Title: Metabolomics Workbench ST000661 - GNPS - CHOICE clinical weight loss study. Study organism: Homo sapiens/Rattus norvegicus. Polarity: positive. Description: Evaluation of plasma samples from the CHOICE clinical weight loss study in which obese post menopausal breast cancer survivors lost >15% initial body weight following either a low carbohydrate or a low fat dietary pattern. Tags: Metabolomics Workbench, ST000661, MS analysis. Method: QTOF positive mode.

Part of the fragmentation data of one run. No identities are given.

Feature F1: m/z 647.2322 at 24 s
strong (>30%): 136.9394 138.9383 218.9427 220.9419 284.9758 300.9470 302.9438 318.9195 384.9436 400.9177 464.9544 466.9518 482.9276 496.9033 546.9537 548.9601 564.9215 647.2258
medium (5-30%): 316.9249 480.9210 548.7913 548.9189

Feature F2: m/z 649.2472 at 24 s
strong (>30%): 136.9381 301.1211 355.0711 452.9607 469.1266 484.9370 485.1135 550.9669
medium (5-30%): 218.9383 299.1378 302.9423 302.9654 305.0658 315.1382 319.1299 368.9969 370.8626 371.0266 468.9241 550.8942 551.1845 566.9394

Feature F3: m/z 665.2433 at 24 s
strong (>30%): 138.9412 315.1331 484.9259 529.2044 665.2446
medium (5-30%): 136.9411 220.9338 302.9457 315.0998 387.1021 469.0231 482.9060 484.9892 509.0802 566.9218 566.9507 566.9857 567.1224 587.2124 611.2273 647.2141 647.2463

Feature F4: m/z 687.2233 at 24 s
strong (>30%): 136.9411 234.9167 292.8735 294.8732 316.9178 392.9042 392.9489 490.8229 506.8039 588.8000 588.8915 627.0375 669.1995
medium (5-30%): 114.8948 212.9724 218.9440 308.8545 318.9218 408.9209 409.0678 424.9361 483.1271

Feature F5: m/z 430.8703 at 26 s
strong (>30%): 136.9405 234.9173 332.8939
medium (5-30%): 430.8705

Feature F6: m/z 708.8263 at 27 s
strong (>30%): 234.9161 316.9196 332.8929 414.8945 512.8707 610.8492 708.8249
medium (5-30%): 136.9408 218.9441 430.8694 512.9078 528.8464
weak (<5%): 626.8179

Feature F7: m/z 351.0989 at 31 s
strong (>30%): 351.0981
medium (5-30%): 59.0666 197.0893 217.0263 271.0554 317.0495 333.0437 333.1609
weak (<5%): 109.1202 116.9713 157.1368 180.0883 181.0840 185.0552 232.9854 252.9191 252.9285 253.1210 263.0303 291.1503

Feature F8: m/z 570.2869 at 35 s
strong (>30%): 195.0361 570.2870
medium (5-30%): 116.9687

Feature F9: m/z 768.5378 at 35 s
strong (>30%): 376.2598 393.2865
medium (5-30%): 751.5113 768.5370

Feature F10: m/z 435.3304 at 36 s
strong (>30%): 376.2598
medium (5-30%): 59.0637 165.0313 183.0417 229.0022
weak (<5%): 117.0094 147.0196 302.1856 379.1105

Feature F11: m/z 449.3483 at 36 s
strong (>30%): 376.2631 449.3478
medium (5-30%): 74.1020 181.0227 302.1842 337.0236 345.2342 431.2401 431.3163
weak (<5%): 275.1779 393.0894

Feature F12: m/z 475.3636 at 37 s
strong (>30%): 376.2601 415.2078 475.3642
medium (5-30%): 100.1139
weak (<5%): 433.2205

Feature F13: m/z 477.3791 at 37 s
strong (>30%): 102.1291 376.2607 477.3758
medium (5-30%): 358.2418 377.2666
weak (<5%): 101.0741 101.1099 151.0868 195.0420 376.2856

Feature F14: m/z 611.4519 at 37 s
strong (>30%): 219.1758 376.2603 611.4556
medium (5-30%): 551.2863
weak (<5%): 226.0857 375.0998 398.2560

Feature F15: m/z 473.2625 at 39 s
strong (>30%): 59.0639 473.2637
medium (5-30%): 195.0351 279.1016 390.9683
weak (<5%): 116.9650 201.0506 394.9577 413.0672 413.0844 432.1631

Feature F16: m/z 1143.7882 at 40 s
strong (>30%): 376.2596 393.2848 768.5376
medium (5-30%): 751.5099 1143.7872

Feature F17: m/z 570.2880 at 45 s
strong (>30%): 195.0357 570.2861
medium (5-30%): 116.9686

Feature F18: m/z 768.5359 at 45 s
strong (>30%): 376.2585 393.2856
medium (5-30%): 751.5138 768.5403

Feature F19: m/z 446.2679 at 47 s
strong (>30%): 59.0640 331.1390 387.1955 428.8986 429.2392
medium (5-30%): 116.9693 208.9539 318.9305 361.2412 367.9859 427.9955 428.0267 428.0432 429.1428
weak (<5%): 60.0661 208.0302 215.1417

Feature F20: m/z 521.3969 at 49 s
strong (>30%): 195.0357 261.1245 281.1397 303.1685 461.1521 461.1886 503.3137 504.2372 521.4033
medium (5-30%): 59.0655 59.0724 116.9666 327.2600 351.2281 462.2235 467.3295 480.2975 480.3160 503.1934 503.2678 503.3627 503.4054

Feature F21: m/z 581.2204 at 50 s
strong (>30%): 195.0364 581.2239
medium (5-30%): 116.9688 295.1129

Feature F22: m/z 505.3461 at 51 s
strong (>30%): 447.2060 505.3497
medium (5-30%): 59.0634 393.0941 444.9977

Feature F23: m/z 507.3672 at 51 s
strong (>30%): 451.1639 507.3746
medium (5-30%): 195.0352 223.1284 331.1310 331.1435 381.2599 387.1990 395.1048 433.1573 447.2094 462.2262
weak (<5%): 335.2627 339.2650

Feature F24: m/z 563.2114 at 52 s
strong (>30%): 195.0361
medium (5-30%): 116.9683 134.9803 152.9915 369.0362 371.0541 503.3014 563.2146

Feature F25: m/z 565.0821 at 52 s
strong (>30%): 195.0362 371.0547
medium (5-30%): 310.9962 329.0091 565.0833
weak (<5%): 116.9687

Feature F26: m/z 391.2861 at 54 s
strong (>30%): 116.9682 149.0233 195.0348 196.0399 197.0389 331.0464 373.0626 391.2863
medium (5-30%): 117.9720 191.0798 214.9499 225.0508 269.0454 330.9731 331.2619 333.0087 346.0130 355.2658 355.2923

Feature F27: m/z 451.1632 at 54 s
strong (>30%): 395.1007 451.1639
medium (5-30%): 175.0149 331.1324 377.0901 387.1872 387.2012 390.9752 433.1523
weak (<5%): 165.0319 231.0718 313.1156 330.9956 339.0322

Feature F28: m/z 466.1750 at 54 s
strong (>30%): 393.0859 449.1472
medium (5-30%): 175.0199 337.0213 383.9636
weak (<5%): 391.8495

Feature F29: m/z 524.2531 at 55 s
strong (>30%): 451.1636
medium (5-30%): 331.1291 377.0921 387.1953 395.0994 433.1552 507.2241
weak (<5%): 524.2579

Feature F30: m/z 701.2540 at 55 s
strong (>30%): 195.0355 701.2548
medium (5-30%): 116.9682 451.1627 645.1900

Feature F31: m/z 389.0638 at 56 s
strong (>30%): 116.9686 195.0357
medium (5-30%): 134.9780 371.0559
weak (<5%): 389.0634

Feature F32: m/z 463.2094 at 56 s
strong (>30%): 463.2101
medium (5-30%): 59.0710
weak (<5%): 59.0615

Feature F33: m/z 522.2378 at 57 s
strong (>30%): 393.0863 449.1512
medium (5-30%): 260.9902 337.0220 505.2144 522.2382

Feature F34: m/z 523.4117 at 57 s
strong (>30%): 394.0909 450.1548 505.3285
medium (5-30%): 337.0223 338.0291 355.2073 365.1323 393.0825 449.1407 451.1583 506.2120 523.4131
weak (<5%): 449.1628

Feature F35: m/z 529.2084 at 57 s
strong (>30%): 473.1444 529.2120
medium (5-30%): 409.1701 469.1442
weak (<5%): 471.6637

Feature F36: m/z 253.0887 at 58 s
strong (>30%): 59.0635 116.9688 195.0360
medium (5-30%): 114.9527 253.0893
weak (<5%): 134.9784

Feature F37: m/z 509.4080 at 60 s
strong (>30%): 337.0248 393.0864 449.1486
medium (5-30%): 195.0324 449.1776 474.3654 474.3884 491.2994 491.3688 507.7243

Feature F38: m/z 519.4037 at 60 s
strong (>30%): 184.0737 185.0762
medium (5-30%): 104.1090 184.0951 195.0332 325.2233 501.3177 501.3446 501.4163

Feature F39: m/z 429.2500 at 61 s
strong (>30%): 59.0643 195.0361 429.2543
medium (5-30%): 116.9682 193.0263 232.9931 235.0031 235.0708 237.1129 329.0088 371.0497 371.0621

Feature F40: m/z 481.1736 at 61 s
strong (>30%): 425.1179 481.1784
medium (5-30%): 195.0451 227.0500 313.1187 425.1019
weak (<5%): 181.0215

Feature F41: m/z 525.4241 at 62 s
strong (>30%): 451.1717 452.1642 525.4207
medium (5-30%): 59.0666 395.0988 396.0948 508.2158

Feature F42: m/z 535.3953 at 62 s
strong (>30%): 517.3916 535.4016
medium (5-30%): 125.0603 375.3163 394.0887 414.9468

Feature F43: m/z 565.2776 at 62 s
strong (>30%): 371.0539
medium (5-30%): 195.0356 310.9969 329.0070
weak (<5%): 116.9690 565.2803

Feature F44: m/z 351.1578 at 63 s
strong (>30%): 193.0627 277.0872
medium (5-30%): 149.0279 193.0808 202.0741 203.0780 221.0575 231.0786 233.0509 233.0676 249.0878 259.0747 293.0064 351.1541
weak (<5%): 133.0273 157.1349 232.9792

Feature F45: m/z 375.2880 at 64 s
strong (>30%): 232.9842 314.9902 375.2831
medium (5-30%): 116.9681 217.0158 334.0276
weak (<5%): 293.0149

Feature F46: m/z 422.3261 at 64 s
strong (>30%): 405.1591 422.3242
medium (5-30%): 293.0412 349.0950
weak (<5%): 67.0605 81.0852 85.0278 369.2829

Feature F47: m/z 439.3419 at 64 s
strong (>30%): 195.0356 338.2055 421.3340 439.3364
medium (5-30%): 59.0674 81.0719 133.1005 161.1297 357.3120 385.3095 403.3166

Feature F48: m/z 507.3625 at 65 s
strong (>30%): 116.9668 195.0359 507.3629
medium (5-30%): 195.0576 305.2408 339.2494

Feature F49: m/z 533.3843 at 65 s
strong (>30%): 195.0392 533.3780
medium (5-30%): 477.1724 515.3773
weak (<5%): 116.9666 337.2334 473.1505 515.2078

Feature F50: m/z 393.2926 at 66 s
strong (>30%): 149.0241 376.2589
medium (5-30%): 167.0304 232.9830 293.1806 347.2943 357.2773
weak (<5%): 115.0763 302.1879 333.2795 375.3008

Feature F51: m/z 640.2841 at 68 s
strong (>30%): 580.2708 640.2936
medium (5-30%): 341.1756 477.1744 518.2529 524.2560 555.1057 580.2386
weak (<5%): 195.0353 580.2998

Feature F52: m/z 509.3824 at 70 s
strong (>30%): 509.3809
medium (5-30%): 195.0359 393.0934 448.9944 449.1466 491.3793 507.7512
weak (<5%): 59.0646 149.1321 227.1795 293.2191 337.0244 339.2481 403.3509 431.3563 431.3739 449.1765 491.3642

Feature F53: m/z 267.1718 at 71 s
strong (>30%): 98.9860
medium (5-30%): 80.9746 155.0466 211.1112 249.1851

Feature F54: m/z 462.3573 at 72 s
strong (>30%): 427.3175 462.3532
medium (5-30%): 147.0619 187.1478 195.0330 197.1307 221.1549 223.1687 341.0205 409.3171 445.3198
weak (<5%): 198.9978

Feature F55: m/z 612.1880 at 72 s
strong (>30%): 539.0917 595.1580 612.1870
medium (5-30%): 184.0722 223.0575 271.2141 279.1158 335.1803 565.1532 595.1874
weak (<5%): 277.1644

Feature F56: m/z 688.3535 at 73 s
strong (>30%): 494.3188
medium (5-30%): 184.0723 476.3136 688.3439

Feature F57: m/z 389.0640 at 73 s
strong (>30%): 116.9687 195.0357
medium (5-30%): 371.0539
weak (<5%): 134.9785 389.0677

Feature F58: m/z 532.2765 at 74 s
strong (>30%): 473.1979 532.2734
medium (5-30%): 104.1079
weak (<5%): 476.2393 491.3113

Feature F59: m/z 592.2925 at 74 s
strong (>30%): 532.2730 592.2936
medium (5-30%): 184.0701 353.1910 417.1732 533.2501 575.2343
weak (<5%): 104.1087 476.2485

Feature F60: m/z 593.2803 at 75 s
strong (>30%): 195.0359 593.2836
medium (5-30%): 116.9689 399.2489 533.2724
weak (<5%): 576.2305

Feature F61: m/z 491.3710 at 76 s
strong (>30%): 116.9688 473.3591 491.3665
medium (5-30%): 159.1324 184.0784 295.2417 430.1729 437.3398
weak (<5%): 184.0673

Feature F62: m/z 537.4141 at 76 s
strong (>30%): 389.3487 519.4034 537.4080
medium (5-30%): 391.2883 465.3820 477.2969 501.3806 502.4023

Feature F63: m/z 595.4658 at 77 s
strong (>30%): 401.1953 536.2302
medium (5-30%): 59.0675 104.1103 195.0336 279.1148 401.3598 542.7856 543.7342 595.4620
